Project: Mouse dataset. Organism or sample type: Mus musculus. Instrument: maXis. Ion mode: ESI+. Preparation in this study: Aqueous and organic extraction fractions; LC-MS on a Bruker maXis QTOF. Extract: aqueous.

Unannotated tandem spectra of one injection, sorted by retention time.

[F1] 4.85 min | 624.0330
477.9893 5
540.0056 14
558.0151 5
622.0289 100

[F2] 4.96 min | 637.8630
125.0709 13
136.0756 31
159.0888 12
171.1095 14
171.1476 24
175.1198 14
184.1091 11
185.1665 11
186.0849 12
199.1788 62
200.1769 14
201.1249 20
212.1011 13
227.1737 100
228.1735 30
230.1180 16
244.1616 16
256.1418 20
281.2203 16
284.1397 16
326.2424 37
344.1846 12
344.6784 17
385.1928 12
387.1943 19
391.2339 20
397.3182 15
398.3438 11
404.2211 19
425.7132 14
461.1858 11
473.0035 11
503.9932 12
524.7007 11
543.8740 11
591.3080 14

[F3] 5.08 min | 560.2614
159.1199 6
223.9934 8
242.0034 6
386.1839 5
395.1447 6
474.6844 5
475.6996 6
480.3055 5
481.2851 7
500.2053 6
504.2186 5
507.2379 10
516.1808 11
517.2236 5
518.2209 8
521.7280 5
524.2454 16
525.2441 5
526.2169 7
526.2505 6
534.1871 5
535.2211 5
536.2398 10
537.2225 6
539.2424 5
540.2437 9
541.2331 6
542.2498 6
544.2266 5
547.7238 8
552.2230 5
553.2220 6
554.2388 6
555.2632 6
558.2349 16
560.2624 100

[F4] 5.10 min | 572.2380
161.1296 11
217.1538 11
292.0102 17
304.9574 12
349.1485 11
428.6714 11
430.1891 14
500.1593 25
501.1564 17
502.0961 12
502.1582 13
504.1693 15
506.1845 12
516.1839 48
517.1752 14
518.1898 14
518.2180 13
519.2200 22
525.2429 14
534.1980 66
535.1953 36
536.2205 28
536.7173 11
537.1794 12
537.2130 16
539.1801 16
552.2057 58
553.2072 34
554.2416 100
554.5639 11
554.7427 12
555.2456 69
555.3281 11
556.2017 27
557.2162 14
566.2243 14

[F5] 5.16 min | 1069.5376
126.0209 19
462.2634 37
480.2769 22
481.2883 22
500.2134 57
501.2112 32
518.2261 69
519.2382 22
520.2263 25
520.2757 34
536.2433 43
537.2449 17
538.1802 17
539.2693 29
560.2675 24
706.6956 16
767.8326 17
811.8832 18
814.8826 23
916.3387 23
979.4833 46
980.4915 26
981.4775 18
982.4700 16
983.5069 16
997.4921 100
998.4952 86
999.4993 32
1000.5040 19
1015.5053 36
1016.5135 23
1017.5436 16
1033.4933 21
1034.5245 18
1051.5081 16
1053.5957 16

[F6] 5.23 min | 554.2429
126.0231 6
135.1231 3
148.0089 5
166.8640 2
182.0814 3
189.1351 2
245.1889 3
321.1829 3
400.8264 3
439.6691 3
452.2183 3
488.2094 3
490.2510 3
500.2143 5
501.2115 3
502.2003 3
502.2462 3
516.2174 5
517.1716 3
517.2217 3
518.2261 10
519.2326 7
534.2153 10
535.2319 6
536.2332 32
537.2404 12
538.2232 4
544.2359 3
545.2416 4
545.7395 4
545.7719 3
546.0810 3
546.2268 4
550.1907 3
552.2288 54
554.2437 100

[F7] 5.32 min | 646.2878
127.0507 11
129.1038 21
137.1035 11
167.0697 17
269.1610 12
292.1568 12
329.1823 11
348.2046 11
357.1183 12
371.1044 13
394.2077 11
412.2707 13
440.2033 12
444.7203 14
468.7324 12
472.5751 14
477.3375 12
487.2150 11
512.2298 11
535.2595 11
537.2063 13
538.2416 13
549.2059 11
552.2315 44
553.2343 31
554.2441 100
555.2388 41
556.2374 37
560.2576 22
560.6358 13
561.2361 15
571.2540 13
572.2578 25
582.1860 11
644.0133 37
644.2922 12

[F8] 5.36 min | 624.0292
477.9882 6
540.0047 14
558.0152 5
622.0284 100

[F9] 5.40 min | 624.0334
477.9875 5
540.0043 12
558.0160 5
622.0286 100

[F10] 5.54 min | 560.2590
105.0665 14
115.0419 14
145.1005 13
173.1382 12
201.1168 14
224.1721 14
231.1032 13
241.0923 13
242.0048 13
252.1089 13
262.0771 16
273.1230 12
277.1637 15
286.9535 16
329.1975 13
345.8576 12
357.2008 13
365.0561 18
380.9957 14
381.1588 14
382.1036 16
396.0669 14
402.7170 14
409.9422 14
418.1874 16
420.1882 14
455.0835 16
480.2155 15
499.3036 12
506.9820 13
512.7792 17
518.0566 14
534.2289 20
539.2497 22
558.2454 46
560.2607 100

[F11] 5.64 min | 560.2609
157.1041 4
217.0718 5
217.1628 5
247.1624 4
249.0590 4
268.1629 6
272.0813 4
319.6546 4
327.0519 5
337.2531 13
338.1472 4
343.1207 5
343.1502 5
384.7071 4
398.2725 5
453.7051 4
491.2034 4
503.1360 4
503.1940 5
506.2362 5
513.2530 4
518.2164 7
522.2520 5
524.2406 5
525.2344 5
532.2423 4
536.2219 5
537.2452 5
539.2708 6
540.2617 5
544.7285 6
549.7567 4
557.2523 5
557.7469 4
558.2476 5
560.2609 100

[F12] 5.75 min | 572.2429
69.0717 7
185.1333 12
193.1231 10
210.0800 8
243.0868 11
265.9677 7
301.2018 7
337.2444 11
355.1392 8
355.2628 30
373.2694 11
381.7112 7
400.9501 8
409.1210 8
411.1724 10
418.1757 8
428.2145 8
462.2558 7
500.2119 8
501.1649 9
514.1644 8
516.1829 62
517.1875 19
518.1948 25
518.2430 10
529.3065 8
534.1976 39
535.1882 12
536.1986 28
537.2384 10
552.1998 19
554.2440 100
554.7470 10
555.2479 17
556.2451 8
570.2245 23

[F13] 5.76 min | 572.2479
93.0755 12
127.0822 13
174.0929 13
185.1531 14
191.0543 12
243.1613 13
253.1906 16
259.1803 12
274.2296 14
328.3959 13
338.2664 19
351.0442 13
355.2556 38
400.1694 20
430.2514 17
432.2270 15
453.3069 18
462.2520 13
492.5189 15
516.1846 100
517.1965 53
518.1837 17
534.2006 40
535.2012 30
536.2034 14
537.1952 19
538.2662 15
552.2053 32
552.2557 13
554.2441 100
554.5611 14
555.2451 48
556.2379 24
564.2612 13
570.2223 24
572.2529 40

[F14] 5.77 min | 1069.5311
258.3053 14
273.1167 15
337.2580 14
462.2617 47
480.2955 20
500.2168 100
501.2189 27
502.2346 19
518.2144 20
519.2200 23
521.2821 20
537.2350 17
538.2786 42
539.2955 23
554.2402 82
555.2471 25
560.2856 31
812.2618 16
924.6476 14
931.4501 15
940.5163 18
961.4712 42
962.4720 29
963.4620 18
979.4705 14
979.5156 16
997.5089 25
998.4950 18
1006.9637 15
1015.5082 18
1033.5062 33
1034.5233 42
1035.5186 19
1052.5264 26
1053.5178 24
1054.5823 30

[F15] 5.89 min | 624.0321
475.9937 4
477.9878 6
540.0049 13
558.0155 5
622.0288 100

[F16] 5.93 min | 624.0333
477.9910 5
540.0055 13
622.0284 100

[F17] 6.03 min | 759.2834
130.1041 5
141.1199 5
179.0461 7
183.0764 5
297.1203 24
298.1225 12
308.1669 5
350.1349 5
360.2016 5
372.2019 5
439.1727 5
443.2696 5
462.5356 5
484.4954 5
554.5267 5
565.2443 5
566.2104 7
566.2484 5
576.6578 5
582.2557 7
582.4840 5
583.2526 100
584.1491 6
584.2603 43
585.2643 8
586.8150 6
595.0784 6
603.1062 5
610.0420 5
610.0911 5
618.2349 5
621.3159 6
643.3907 5
682.2913 5
741.2917 5
759.2837 15

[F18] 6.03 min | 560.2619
95.0947 14
126.0209 11
156.0272 11
175.0895 12
176.0891 11
179.0461 20
193.0484 12
200.1191 12
201.1255 11
208.0713 11
251.1458 11
263.9525 11
268.8739 11
304.1622 12
311.0946 12
319.2491 15
330.1365 13
337.2528 26
366.0229 13
375.6771 12
393.9313 12
403.0609 12
404.0285 12
411.3259 20
413.1725 13
444.9724 12
447.2423 14
456.1800 13
476.2339 14
484.8284 14
506.2286 15
520.2610 15
528.2446 13
554.2401 12
558.2294 33
560.2604 100

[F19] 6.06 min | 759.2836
153.0655 5
162.0961 4
184.0740 6
229.1308 5
250.1344 4
253.1239 4
253.1650 6
297.0641 4
297.1215 25
297.1738 7
298.1215 6
299.1431 5
314.1205 4
405.1911 5
412.6546 5
413.7267 4
467.2512 6
473.1525 9
501.4496 4
517.9706 5
555.2483 5
560.2523 7
568.8699 4
576.7865 4
582.2314 5
583.2538 100
584.2567 35
585.2611 12
589.1949 5
622.0261 6
663.7055 6
670.1919 5
672.2131 4
687.9545 6
726.0363 6
759.2883 19

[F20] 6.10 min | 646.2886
129.1037 9
171.1102 10
200.1246 10
218.2080 12
298.9193 14
312.1062 10
326.1340 10
328.1720 11
373.1852 12
374.0662 10
378.7301 10
410.6599 11
411.0633 11
419.8742 10
439.0723 10
453.3276 10
456.0181 10
463.7088 10
487.6543 10
488.0500 12
496.3863 10
513.1084 11
517.1989 13
520.8278 10
532.9385 10
552.2435 14
554.2425 100
555.2468 40
556.2679 14
561.2862 10
572.2568 26
590.2474 9
591.2307 13
604.3413 10
638.7443 10
644.0144 24

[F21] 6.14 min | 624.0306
393.9711 5
477.9890 5
540.0063 14
558.0182 5
622.0289 100

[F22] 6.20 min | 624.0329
477.9889 5
540.0064 13
558.0161 5
622.0291 100

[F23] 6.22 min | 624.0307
477.9889 5
540.0053 13
558.0145 5
622.0289 100

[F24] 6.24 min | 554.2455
127.0508 6
133.0870 7
139.0518 7
149.1320 6
153.1026 6
192.0957 7
205.0680 7
218.0936 7
246.1280 6
254.0211 6
263.1030 6
300.9049 7
301.1708 6
302.9937 6
335.3863 9
370.1928 6
381.4392 6
393.2248 6
402.0509 6
413.0919 6
428.1652 8
451.2119 6
455.3177 6
463.2595 7
469.0776 6
490.0840 7
496.2140 6
514.7107 7
518.2205 9
535.2184 8
536.2339 20
537.2303 10
549.2951 8
550.9289 8
552.2283 11
554.2433 100

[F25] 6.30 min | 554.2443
151.0082 10
160.1208 10
190.1174 8
191.0845 8
193.0539 7
211.1168 8
229.2033 8
238.1565 8
246.1185 7
255.2086 8
286.1218 10
286.9807 10
291.1223 9
307.0464 10
313.3170 7
321.1376 8
339.1361 7
340.9454 8
342.0819 9
355.2254 8
357.2819 12
372.9663 9
373.3431 9
388.8875 8
423.2784 8
435.6555 10
455.2937 8
458.7944 8
472.7224 8
506.8167 9
509.5310 8
518.2001 10
519.2150 8
536.2336 21
539.2667 8
554.2422 100

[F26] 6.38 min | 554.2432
103.9821 8
120.0872 8
145.1270 10
181.1105 9
184.0822 9
229.1069 8
239.9875 8
243.1110 8
292.0059 8
296.1149 9
304.9889 8
312.8945 8
324.1001 9
345.0589 9
345.0996 8
362.8126 8
386.0629 8
396.2016 8
398.0819 9
402.9451 9
403.4766 9
436.6530 9
448.9444 9
481.9056 9
512.2977 8
520.2416 11
536.2323 13
537.2323 10
538.1775 8
538.2295 11
539.1688 8
540.0380 9
543.6979 9
545.6254 8
548.2971 10
554.2473 100

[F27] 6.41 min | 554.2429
102.0651 8
107.0939 11
124.0825 10
135.1161 9
141.0159 9
173.1305 9
209.1032 16
240.1694 9
258.1037 9
264.0657 8
271.0550 8
277.8900 8
316.1877 10
335.0035 10
350.4030 8
356.8853 8
367.1241 8
381.3124 10
381.8783 9
388.3892 9
415.2910 8
436.5282 9
457.3283 9
463.2196 8
469.2153 8
477.9641 8
480.4474 12
500.2126 14
519.1965 8
536.2328 12
537.2424 14
538.2610 9
540.2275 9
544.2130 8
550.2188 8
554.2448 100

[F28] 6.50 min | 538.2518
46.8983 5
95.0909 5
110.0511 6
120.0826 6
124.0825 5
148.0018 14
166.9438 6
203.9977 6
229.1311 6
233.1904 10
241.1421 5
266.0359 6
321.2207 5
335.0984 5
346.8173 5
357.1750 6
357.9804 6
359.2318 5
374.3669 5
399.0873 6
410.8338 6
413.2707 14
457.0988 5
464.1123 6
485.2422 5
486.2539 5
493.7299 6
502.2385 21
502.3330 6
503.2471 9
504.2410 11
520.2446 19
521.2406 11
522.2554 6
536.2328 5
538.2521 100

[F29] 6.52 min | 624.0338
477.9879 6
540.0049 14
558.0140 4
622.0289 100

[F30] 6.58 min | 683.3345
115.0847 9
129.1049 8
136.0756 9
161.1045 10
175.1205 8
176.0706 8
199.0956 10
240.1047 15
247.1092 8
251.1395 10
273.1035 9
274.9650 9
389.9007 9
391.1081 9
398.9083 10
412.9784 9
415.9849 9
470.1125 9
507.3057 21
508.2898 12
508.3244 10
512.4418 9
513.9612 9
531.7359 9
538.2357 16
558.8704 9
572.9790 9
579.8021 9
585.6296 11
590.2188 9
591.5057 9
616.8250 10
622.0246 100
622.0867 15
623.0397 26
667.6136 11

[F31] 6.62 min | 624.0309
477.9876 4
540.0052 11
622.0291 100

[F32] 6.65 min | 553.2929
107.0857 27
130.0474 28
146.0781 29
160.1284 29
184.9826 33
189.1281 36
193.1618 36
197.8872 30
231.0330 32
243.1476 32
244.8650 31
285.0152 31
285.1496 32
335.0328 28
345.0738 27
351.9024 29
359.2429 31
368.7850 28
370.9398 32
373.4202 33
376.2443 70
389.8576 31
395.0620 38
415.4818 28
416.1596 33
422.1901 28
430.9866 30
447.1078 29
461.3039 29
481.1458 31
516.2967 34
536.2264 43
537.2392 47
538.2363 33
551.2839 31
553.2935 100

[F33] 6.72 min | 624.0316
477.9884 6
540.0039 14
558.0157 4
622.0289 100

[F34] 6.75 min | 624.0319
477.9884 5
540.0052 13
558.0151 5
622.0286 100

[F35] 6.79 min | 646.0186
110.0970 12
153.9805 13
155.0741 13
200.1416 14
218.1611 13
265.8703 12
300.9773 13
303.2015 13
322.7972 12
334.1154 13
345.9949 13
348.9479 12
376.8701 13
390.2231 20
417.3540 12
432.4256 13
439.0768 13
448.1604 14
460.9536 14
491.5123 12
494.2174 18
508.1663 13
520.5970 14
525.0932 12
526.1563 13
533.0861 18
541.5375 12
554.2340 29
555.0155 12
555.2419 18
572.6694 13
590.2238 12
613.6703 14
622.0198 19
642.1749 13
644.0081 100

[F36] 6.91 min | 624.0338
475.9927 4
477.9885 5
540.0052 13
558.0182 6
622.0290 100

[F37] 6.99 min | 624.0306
393.9691 4
477.9889 6
540.0067 16
558.0150 5
622.0287 100

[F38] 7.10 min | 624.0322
477.9885 6
540.0049 16
558.0172 5
622.0283 100

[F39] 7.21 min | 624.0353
477.9881 6
540.0048 15
558.0137 6
622.0296 100

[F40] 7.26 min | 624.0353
477.9875 7
540.0055 12
558.0151 5
622.0289 100
